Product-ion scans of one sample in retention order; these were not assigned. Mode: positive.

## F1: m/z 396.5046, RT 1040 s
(340.394,100); (130.168,80); (377.288,50); (311.175,28); (378.293,25); (341.346,25); (324.254,23); (380.043,23); (134.094,16); (325.220,15); (269.100,15); (284.307,15); (373.903,14); (382.129,13); (283.215,13); (227.138,12); (255.105,12); (372.721,12); (131.162,11); (293.189,10); (349.201,10); (271.050,9); (213.058,9); (339.152,9); (326.989,8); (379.270,8); (337.108,8); (373.218,7)

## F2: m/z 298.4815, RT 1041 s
(273.741,100); (270.960,78); (254.915,75); (256.960,60); (266.147,51); (279.151,48); (241.028,45); (255.118,41); (200.995,40); (183.206,39); (200.772,38); (252.834,37); (252.305,35); (275.760,33); (277.959,31); (203.179,31); (198.022,29); (279.772,27)

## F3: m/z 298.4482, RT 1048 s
(279.189,100); (294.303,47); (184.022,44); (280.086,40); (181.803,38); (121.928,31); (111.098,30); (288.979,29); (153.928,27); (241.241,25); (276.805,24); (261.240,23); (157.036,21); (252.829,19); (195.212,19); (198.960,18); (251.084,16)

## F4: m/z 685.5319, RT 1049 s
(429.024,100); (430.029,46); (431.005,30); (355.017,28); (356.001,14); (683.421,11); (432.018,6); (357.033,5); (358.940,5); (359.977,5); (324.962,3); (447.011,3); (374.851,3); (268.912,3); (361.023,3); (661.096,3); (284.971,3); (515.339,3); (640.197,2); (428.341,2); (371.120,2); (665.302,2); (643.211,2); (375.142,2); (639.264,2); (360.334,2); (377.333,2); (667.302,2)

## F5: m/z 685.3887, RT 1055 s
(429.012,100); (429.984,43); (355.019,24); (431.010,24); (356.044,11); (683.412,7); (324.919,7); (268.938,5); (431.967,5); (357.055,4); (358.899,4); (640.276,4); (361.366,4); (359.979,3); (669.376,2); (639.025,2); (639.370,2); (284.962,2); (428.296,2); (645.253,2); (683.111,2); (395.702,2); (668.329,2); (515.188,2); (361.714,2); (586.301,2); (240.889,2); (445.016,2)

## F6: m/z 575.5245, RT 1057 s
(533.256,100); (531.254,79); (319.194,36); (534.232,30); (559.324,13); (535.246,13); (557.243,7); (556.223,7); (532.149,7); (573.392,5); (557.427,5); (320.114,5); (529.634,4); (534.416,4); (555.471,4); (393.147,4); (553.889,4); (558.172,4); (513.334,4); (553.386,4); (555.074,3); (554.599,3); (391.086,3); (269.221,3); (475.418,3); (561.018,3); (448.689,3); (405.803,3)

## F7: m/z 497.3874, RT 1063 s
(419.159,100); (455.001,61); (474.774,53); (477.824,53); (479.219,47); (495.755,45); (477.249,41); (475.726,38); (480.310,35); (283.100,34); (495.297,32); (475.347,32); (481.217,31); (454.341,29); (478.453,29); (354.211,26); (479.520,26); (457.338,23); (456.560,23); (472.966,21); (487.965,20); (467.803,19); (474.991,19); (332.678,19); (474.022,18); (476.768,18); (451.232,17); (481.560,17)

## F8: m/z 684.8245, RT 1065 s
(429.025,100); (430.012,48); (355.040,31); (431.013,24); (356.013,8); (667.626,6); (324.959,6); (268.939,6); (357.008,5); (358.926,4); (666.484,4); (360.666,3); (682.491,3); (359.948,3); (361.130,3); (269.971,2); (415.019,2); (285.015,2); (393.398,2); (374.455,2); (665.121,2); (664.673,2); (344.014,2); (664.367,2); (597.271,2); (661.385,2); (375.056,2); (640.433,2)

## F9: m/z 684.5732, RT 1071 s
(429.015,100); (430.011,50); (355.030,19); (430.991,18); (358.972,8); (356.029,8); (284.989,5); (362.379,5); (393.681,4); (664.498,4); (667.455,4); (357.023,3); (643.461,3); (361.855,3); (360.061,3); (666.615,3); (661.790,3); (675.686,2); (665.536,2); (673.085,2); (682.456,2); (359.711,2); (428.349,2); (324.931,2); (268.994,2); (361.074,2); (488.769,2); (365.929,2)

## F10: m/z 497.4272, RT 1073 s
(478.505,100); (479.287,94); (419.174,77); (451.460,69); (474.538,69); (453.085,69); (473.760,63); (457.171,59); (489.130,48); (369.116,45); (455.222,43); (314.147,41); (458.138,41); (308.741,39); (495.393,39); (399.758,38); (476.118,38); (283.185,38); (456.676,37); (475.338,37); (484.540,36); (454.744,35); (476.372,33); (188.991,33); (455.729,31); (428.277,31); (477.118,31); (442.303,31)

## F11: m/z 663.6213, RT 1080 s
(607.326,100); (551.263,64); (608.277,34); (552.273,24); (495.185,7); (496.306,6); (647.340,5); (609.225,4); (553.250,3); (644.370,3); (495.379,2); (523.474,2); (620.698,2); (645.641,1); (643.439,1); (595.848,1); (627.848,1); (550.221,1); (648.291,1); (549.231,1); (603.359,1); (509.145,1); (581.839,1); (623.226,1); (639.916,1); (476.178,1); (609.736,1); (488.522,1)

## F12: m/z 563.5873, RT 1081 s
(504.177,100); (544.980,87); (525.116,86); (251.197,78); (544.570,68); (505.339,66); (540.906,63); (544.131,63); (475.147,61); (542.334,56); (553.867,56); (552.075,53); (483.172,52); (239.143,50); (267.101,49); (524.173,46); (161.146,45); (319.720,44); (484.138,43); (464.088,43); (431.883,42); (545.281,42); (550.523,42); (536.915,41); (552.471,38); (519.085,37); (523.711,37); (468.684,36)

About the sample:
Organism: Fungi
Acquired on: amaZon X
Preparation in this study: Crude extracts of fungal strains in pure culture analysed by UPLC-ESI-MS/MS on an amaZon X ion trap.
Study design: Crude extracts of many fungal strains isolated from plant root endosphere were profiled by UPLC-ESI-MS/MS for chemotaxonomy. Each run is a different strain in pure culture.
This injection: material: crude extract of pure fungal culture; setting: root endosphere isolate; method: UPLC-ESI-MS/MS, amaZon X
Project: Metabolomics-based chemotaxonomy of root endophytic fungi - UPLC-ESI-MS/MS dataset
